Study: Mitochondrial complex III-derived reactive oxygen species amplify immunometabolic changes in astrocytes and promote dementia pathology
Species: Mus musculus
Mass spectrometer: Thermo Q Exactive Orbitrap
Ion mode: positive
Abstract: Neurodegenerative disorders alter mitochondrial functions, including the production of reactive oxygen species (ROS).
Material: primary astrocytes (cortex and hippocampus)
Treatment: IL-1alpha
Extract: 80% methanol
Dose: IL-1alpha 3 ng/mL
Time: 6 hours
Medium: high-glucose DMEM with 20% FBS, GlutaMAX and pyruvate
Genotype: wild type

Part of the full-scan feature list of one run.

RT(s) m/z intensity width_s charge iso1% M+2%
608 213.071 2.2e5 17 - - -
608 260.123 1.9e5 9 - - -
608 146.081 1.9e5 22 - - -
608 91.052 1.8e5 12 - - -
608 164.091 1.6e5 14 - - -
608 362.154 1.4e5 8 - - -
608 228.082 1.4e5 13 - - -
608 204.086 9.2e4 14 - - -
608 281.038 8.8e4 8 - - -
608 184.097 8.4e4 11 - - -
608 400.636 8.2e4 8 - - -
608 218.150 7.5e4 11 - - -
608 109.076 5.8e4 14 - - -
608 198.076 5.5e4 5 - - -
608 154.086 5.0e4 18 - - -
608 366.115 3.3e4 5 - - -
609 120.071 3.6e5 11 1 10 21
609 390.105 3.3e5 13 - - -
609 177.123 3.1e5 17 - - -
609 194.032 3.0e5 17 - - -
609 138.066 2.6e5 17 - - -
609 82.052 2.6e5 18 - - -
609 244.078 2.5e5 13 - - -
609 407.074 2.1e5 14 - - -
609 406.131 2.0e5 18 - - -
609 418.121 2.0e5 9 - - -
609 112.087 1.5e5 6 - - -
609 120.072 1.2e5 11 - - -
609 488.177 1.1e5 8 - - -
609 111.068 9.9e4 7 - - -
609 411.145 9.9e4 11 - - -
609 389.047 9.3e4 12 - - -
609 383.115 9.0e4 11 - - -
609 134.071 7.8e4 13 - - -
609 216.065 7.3e4 13 - - -
609 168.065 7.1e4 25 - - -
609 367.164 5.8e4 16 - - -
609 186.034 5.5e4 14 - - -
609 158.029 5.3e4 13 - - -
609 332.106 5.2e4 8 - - -
609 144.047 5.2e4 8 - - -
609 152.081 4.0e4 18 - - -
611 420.074 1.7e5 12 - - -
611 262.076 1.2e5 18 - - -
611 502.161 8.0e4 9 - - -
611 144.102 7.5e4 20 - - -
611 734.567 7.4e4 18 - - -
611 127.050 6.9e4 19 - - -
611 172.096 6.3e4 22 - - -
611 323.099 5.9e4 17 - - -
611 381.135 5.5e4 6 - - -
611 273.020 5.3e4 4 - - -
611 246.097 3.8e4 7 - - -
612 218.113 2.4e5 17 - - -
612 120.056 7.3e4 19 - - -
612 112.050 5.9e4 28 - - -
612 188.091 4.3e4 7 - - -
612 186.185 3.9e4 25 - - -
612 236.072 3.8e4 11 - - -
613 269.039 1.9e5 11 - - -
613 511.155 1.5e5 10 1 28 -
613 213.142 7.7e4 25 - - -
613 349.031 6.9e4 7 - - -
613 406.078 5.6e4 8 - - -
613 167.089 4.7e4 18 - - -
613 172.152 4.5e4 23 - - -
613 164.143 3.9e4 17 - - -
613 172.116 3.4e4 10 - - -
613 782.566 3.3e4 13 - - -
614 196.063 3.5e5 12 - - -
614 389.098 1.4e5 11 - - -
614 322.106 1.3e5 10 - - -
614 321.015 1.2e5 10 - - -
614 253.051 9.1e4 8 - - -
614 273.036 6.4e4 7 - - -
614 248.054 5.9e4 8 - - -
614 166.107 5.4e4 12 - - -
614 207.028 5.4e4 8 - - -
614 185.092 5.1e4 22 - - -
614 179.037 5.0e4 8 - - -
614 383.103 5.0e4 11 - - -
614 360.072 4.5e4 14 - - -
614 138.091 4.4e4 16 - - -
614 160.096 4.2e4 12 - - -
614 523.143 3.9e4 10 - - -
614 154.049 3.5e4 11 - - -
615 282.042 2.3e5 8 - - -
615 287.065 1.6e5 8 - - -
615 302.134 1.2e5 14 - - -
615 270.999 1.1e5 8 - - -
615 165.113 6.5e4 16 - - -
615 184.108 6.1e4 16 - - -
615 243.012 6.0e4 6 - - -
615 142.035 4.1e4 17 - - -
615 145.097 3.9e4 11 - - -
615 284.039 3.9e4 5 - - -
615 170.081 3.8e4 11 - - -
615 125.090 3.7e4 14 - - -
615 108.068 3.4e4 25 - - -
617 241.015 3.3e5 8 - - -
617 312.059 3.3e5 8 1 16 -
617 350.035 2.5e5 6 - - -
617 214.049 2.4e5 12 - - -
617 338.992 1.5e5 7 - - -
617 250.050 1.5e5 14 - - -
617 262.997 1.4e5 7 - - -
617 367.120 1.2e5 10 - - -
617 467.136 1.1e5 14 - - -
617 240.095 1.0e5 6 - - -
617 320.057 8.8e4 5 - - -
617 351.068 8.2e4 10 - - -
617 307.025 7.6e4 11 - - -
617 761.586 7.2e4 22 - - -
617 135.055 6.6e4 37 - - -
617 179.056 6.0e4 16 - - -
617 221.043 5.8e4 6 - - -
617 218.045 5.4e4 7 - - -
617 169.097 5.3e4 16 - - -
617 163.071 5.1e4 7 - - -
617 89.060 4.8e4 30 - - -
617 118.082 4.5e4 6 - - -
617 175.107 4.5e4 19 - - -
617 160.108 4.4e4 11 - - -
617 176.091 3.8e4 16 - - -
617 224.037 3.4e4 7 - - -
617 158.117 3.3e4 14 - - -
617 318.128 3.2e4 10 - - -
617 149.023 3.2e4 11 - - -
618 111.026 1.2e5 11 - - -
618 475.050 1.1e5 5 - - -
618 173.023 1.0e5 10 - - -
618 155.010 4.0e4 26 - - -
618 120.090 3.5e4 19 - - -
618 216.046 3.3e4 7 - - -
619 103.086 3.9e5 18 - - -
619 89.107 3.8e5 22 - - -
619 366.030 2.3e5 7 - - -
619 230.186 2.0e5 7 - - -
619 151.047 1.3e5 5 - - -
619 153.991 8.5e4 8 - - -
619 184.180 8.1e4 8 - - -
619 188.004 8.0e4 5 - - -
619 376.069 6.4e4 6 - - -
619 267.049 6.4e4 5 - - -
619 111.025 6.0e4 12 - - -
619 98.060 5.5e4 25 - - -
619 246.181 5.4e4 8 - - -
619 237.196 5.1e4 10 - - -
620 185.032 3.1e5 6 - - -
620 278.065 2.4e5 5 - - -
620 219.097 2.1e5 8 - - -
620 312.116 1.8e5 5 - - -
620 304.099 1.7e5 6 - - -
620 382.037 1.6e5 5 - - -
620 382.025 1.3e5 7 - - -
620 336.087 1.1e5 4 - - -
620 144.077 9.5e4 8 - - -
620 365.105 8.1e4 11 - - -
620 142.086 7.8e4 21 - - -
620 120.080 7.6e4 13 - - -
620 245.080 7.5e4 8 - - -
620 469.076 7.2e4 5 - - -
620 211.012 5.8e4 5 - - -
620 173.092 5.3e4 23 - - -
620 164.070 5.1e4 20 - - -
620 536.164 3.9e4 16 - - -
621 131.118 3.7e5 10 - - -
621 367.149 2.2e5 11 - - -
621 215.069 1.8e5 8 - - -
621 151.053 1.6e5 6 - - -
621 189.030 1.5e5 5 - - -
621 298.037 1.3e5 8 - - -
621 251.123 1.3e5 9 - - -
621 485.070 1.2e5 5 - - -
621 278.992 1.1e5 5 - - -
621 273.018 1.0e5 5 - - -
621 330.138 8.2e4 11 - - -
621 308.090 7.8e4 10 - - -
623 198.097 3.3e5 7 - - -
623 130.042 2.9e5 11 - - -
623 302.070 2.7e5 4 - - -
623 192.065 9.2e4 5 - - -
623 234.096 9.2e4 8 - - -
623 264.107 8.1e4 13 - - -
624 126.016 2.1e5 9 - - -
624 195.010 1.1e5 11 - - -
624 127.039 8.9e4 30 - - -
624 714.561 8.0e4 6 - - -
624 152.070 8.0e4 29 - - -
624 163.977 5.8e4 6 - - -
625 556.053 3.1e5 15 - - -
625 79.227 1.2e5 25 - - -
625 452.043 8.4e4 5 - - -
625 231.045 4.4e4 5 - - -
626 252.107 3.6e5 14 - - -
626 398.019 3.4e5 14 - - -
626 523.048 2.8e5 15 - - -
626 872.074 1.9e5 25 - - -
626 585.549 1.3e5 7 - - -
626 79.672 1.3e5 6 - - -
